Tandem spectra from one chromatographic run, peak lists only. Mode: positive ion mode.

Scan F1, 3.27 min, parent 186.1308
89.046 49
93.041 62
98.990 38
103.130 46
105.931 38
112.047 42
127.072 47
139.981 41
140.986 34
143.026 29
143.068 38
144.991 25
145.105 245
163.115 999
164.115 38
181.012 30
181.125 467
181.952 54
182.130 45
184.016 47
186.133 180

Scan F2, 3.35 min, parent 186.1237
75.028 130
99.065 63
126.970 63
127.094 205
128.096 69
145.103 333
163.114 999
164.112 56
165.115 97
167.134 71
177.135 84
181.125 402

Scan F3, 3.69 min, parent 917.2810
80.946 87
188.149 112
207.111 75
296.261 999
297.262 353
301.106 115
301.140 94
310.791 97
315.105 97
330.901 115
337.106 75
354.861 112
592.980 87
605.349 109
619.020 100
624.034 109
679.052 75
689.033 81
696.662 85
735.860 91
739.908 106
763.781 148
770.644 106
776.841 69
785.795 78
788.457 87
796.667 85
801.985 166

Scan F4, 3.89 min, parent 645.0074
156.989 108
196.886 126
199.033 108
374.219 138
380.867 192
462.824 150
480.945 144
540.634 138
540.975 126
576.784 120
578.959 162
592.978 168
600.856 223
602.027 156
605.730 120
635.738 156
638.344 199
642.965 144
645.015 999

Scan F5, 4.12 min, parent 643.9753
80.949 944
199.111 999
275.833 860
368.882 500
414.805 888
419.116 666
437.195 638
441.696 805
445.827 777
447.007 666
468.888 972
473.794 583
513.162 805
528.039 972
551.113 888
562.717 555
602.988 638
603.957 888
603.990 555
619.020 444
624.003 500
626.300 638

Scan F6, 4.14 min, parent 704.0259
229.084 116
293.784 83
409.215 91
417.033 102
446.834 61
453.286 50
470.658 77
517.858 61
520.860 74
538.709 91
580.687 66
585.260 69
585.928 140
599.811 94
619.036 83
622.033 58
638.895 52
644.013 999
645.018 154
646.028 138
646.905 58
663.069 77

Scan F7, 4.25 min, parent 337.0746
80.947 96
82.942 84
193.090 171
233.870 62
240.919 87
267.138 75
298.976 65
312.911 103
313.234 100
329.248 62
331.733 53
335.217 103
337.079 999

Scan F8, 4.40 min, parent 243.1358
83.022 72
140.925 89
203.098 115
211.017 65
227.199 117
243.135 999

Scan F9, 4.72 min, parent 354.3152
75.028 133
99.064 185
101.044 94
117.072 65
125.912 55
131.090 199
149.103 130
163.003 104
181.134 75
195.026 62
200.867 120
238.014 104
248.899 59
260.216 88
289.264 91
295.269 72
301.283 98
308.094 98
313.289 378
315.180 78
318.082 68
330.884 78
331.303 999
332.304 368
333.189 72
337.198 114
350.314 117
354.317 641

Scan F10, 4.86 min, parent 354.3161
75.028 228
77.009 105
95.019 71
109.049 91
111.065 171
145.109 102
227.946 71
278.873 65
295.279 168
296.284 151
308.898 88
313.292 117
314.300 168
331.302 999
332.307 299
333.292 46
334.256 94
338.324 122
349.310 145
354.319 339

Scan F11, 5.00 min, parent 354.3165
77.007 97
99.060 75
103.058 100
113.080 75
115.075 121
117.073 127
119.072 97
127.097 220
131.090 250
140.151 72
189.133 63
205.158 66
217.926 97
241.197 66
245.226 63
250.891 87
261.222 97
295.279 69
301.248 94
313.295 205
314.130 85
314.297 112
316.285 72
331.306 999
332.308 347
332.836 60
339.242 97
354.319 492

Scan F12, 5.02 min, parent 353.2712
85.051 86
95.017 72
97.102 105
103.058 86
113.078 207
129.074 72
131.091 107
135.084 59
147.083 94
150.095 99
153.169 134
225.016 43
243.212 175
283.242 89
285.269 59
295.280 172
297.055 89
309.827 59
313.289 443
314.293 86
321.286 105
330.316 78
331.306 999
332.314 255
336.299 83
344.142 83
349.311 199
351.226 59

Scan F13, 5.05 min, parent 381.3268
196.864 88
287.071 91
299.054 70
338.334 61
377.198 70
381.332 999

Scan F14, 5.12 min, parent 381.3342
90.977 115
95.015 101
123.042 123
196.864 49
210.257 148
238.948 60
264.967 55
270.921 63
283.136 85
313.014 71
323.156 79
324.328 79
337.312 71
363.294 47
364.310 55
369.890 57
379.339 112
381.329 999

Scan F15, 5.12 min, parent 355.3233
75.025 122
82.950 93
95.015 112
97.046 93
103.059 86
117.074 80
125.129 131
129.073 163
131.088 115
147.085 279
149.102 77
158.961 86
207.208 93
245.234 122
253.144 96
293.137 106
296.268 74
313.295 346
314.303 99
324.322 90
330.879 112
331.146 74
331.300 999
332.310 541
333.302 118
338.352 183
350.298 77
351.317 83

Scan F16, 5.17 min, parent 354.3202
75.026 151
76.022 49
85.103 63
95.018 47
95.085 47
97.102 56
115.078 81
129.061 66
145.104 71
147.083 220
149.101 56
175.033 63
220.184 54
227.095 76
251.263 66
255.104 63
259.237 58
275.264 68
288.731 53
313.289 263
314.289 105
331.302 999
332.304 141
338.342 220
341.173 66
349.315 207
350.319 119
354.323 573

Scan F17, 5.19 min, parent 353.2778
75.028 108
76.980 98
77.001 115
80.949 206
93.039 101
95.016 355
96.007 122
97.103 135
99.062 145
113.077 155
115.056 182
119.067 101
129.078 321
131.091 246
134.056 128
147.086 196
149.095 192
159.088 108
251.267 135
252.278 115
295.287 149
313.297 550
314.294 138
331.308 999
331.908 91
332.305 348
335.004 122
349.311 246

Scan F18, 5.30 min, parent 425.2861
80.950 122
177.209 100
188.090 87
216.153 77
227.059 41
253.047 46
303.186 33
308.860 48
373.271 37
386.234 33
403.349 54
414.980 44
425.289 999

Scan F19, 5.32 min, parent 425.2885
107.962 113
154.978 75
182.888 159
210.818 61
229.192 55
283.226 127
341.191 70
393.180 93
399.121 72
406.328 90
425.289 999

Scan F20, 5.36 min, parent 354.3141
77.006 71
107.054 64
114.086 48
117.073 198
121.068 66
127.096 119
129.072 156
131.066 53
131.089 86
135.088 60
145.107 59
150.105 62
153.165 90
161.101 60
183.157 53
185.133 64
195.110 62
196.183 70
243.222 48
295.299 84
313.294 288
314.292 191
331.304 999
332.313 79
333.304 115
339.236 57
349.315 117
351.315 66

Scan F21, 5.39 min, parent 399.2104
80.948 172
101.098 124
101.962 64
107.970 102
138.009 93
156.136 105
198.859 93
216.924 102
237.111 102
243.073 112
263.067 112
340.858 89
357.816 83
358.300 109
359.019 121
359.207 64
371.147 93
372.896 105
374.319 102
374.673 109
377.970 137
379.353 54
380.310 99
384.332 128
387.004 179
399.212 999

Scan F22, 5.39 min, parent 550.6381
80.949 737
107.960 595
219.021 500
222.082 500
227.079 500
252.124 452
280.952 690
295.938 452
298.342 381
379.270 642
390.794 904
419.172 523
546.797 999

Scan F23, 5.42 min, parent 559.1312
135.000 37
135.082 38
181.053 47
193.003 64
223.061 40
224.061 36
225.880 37
226.101 45
241.049 29
267.049 33
283.133 32
299.107 33
301.782 42
316.881 34
336.080 34
373.113 75
413.368 36
438.203 32
445.340 56
458.680 27
510.748 34
516.381 59
520.271 32
521.490 68
534.754 26
556.340 40
556.563 32
559.132 999

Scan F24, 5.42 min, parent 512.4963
80.024 110
85.104 100
208.884 89
225.885 50
228.233 76
231.252 89
256.271 215
283.266 113
309.169 81
330.926 97
357.841 68
360.105 76
371.166 142
383.129 47
416.729 68
438.039 45
463.282 68
509.343 84
512.503 999

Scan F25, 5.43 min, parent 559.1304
140.907 11
223.065 27
225.060 35
227.019 21
254.830 12
281.058 12
283.047 15
285.007 11
298.243 14
300.070 15
301.059 52
318.856 16
356.067 11
357.065 39
371.089 12
372.103 16
374.096 12
417.030 16
447.121 12
469.281 16
484.207 13
497.108 12
517.044 13
520.254 16
556.863 18
557.397 21
557.486 11
559.131 999

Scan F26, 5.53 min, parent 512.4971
80.951 724
113.072 431
202.903 414
254.254 362
255.235 706
256.264 999
258.813 431
258.975 620
274.283 396
283.247 500
285.260 551
354.282 500
359.276 448
371.164 362
381.328 568
396.932 465
399.770 689
419.711 655
472.244 568
490.248 603
492.197 293
510.551 448

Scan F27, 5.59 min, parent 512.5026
109.065 86
118.973 58
120.878 60
148.935 64
177.107 99
184.885 56
217.960 62
235.978 69
255.256 51
256.263 341
274.282 60
283.265 369
299.120 71
311.294 36
317.065 101
323.128 54
342.758 56
432.981 69
453.787 56
464.153 94
471.902 49
472.199 69
509.492 36
512.508 999

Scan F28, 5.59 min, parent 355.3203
75.026 97
77.006 175
93.038 160
95.014 115
97.047 109
99.065 263
118.077 126
131.089 398
141.112 103
145.099 155
147.084 143
154.103 106
231.203 143
282.739 132
288.838 103
295.279 149
296.287 123
299.116 123
311.276 166
313.291 272
314.297 109
315.292 126
316.289 140
330.769 112
331.302 999
332.307 512
333.313 97
349.311 206

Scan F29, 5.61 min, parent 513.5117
106.086 134
184.883 103
194.939 134
256.265 717
257.264 139
268.132 255
269.942 116
283.258 278
285.276 85
290.831 139
296.870 130
329.067 143
343.222 90
359.775 116
363.159 76
394.795 116
467.778 85
473.247 72
510.532 94
511.302 273
511.363 107
513.513 999

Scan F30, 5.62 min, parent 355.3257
75.032 90
95.017 198
98.047 42
99.063 106
107.046 46
111.119 53
113.079 92
118.071 46
131.089 118
135.086 74
145.103 43
147.082 45
181.043 55
215.189 49
225.200 84
229.206 36
285.253 36
287.822 45
302.260 42
313.288 150
331.233 39
331.302 999
332.303 270
332.880 46
349.315 118
351.306 45
353.284 59
355.322 70

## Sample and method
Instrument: maXis
Run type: blank
Title: DrugMetabolism
Accession: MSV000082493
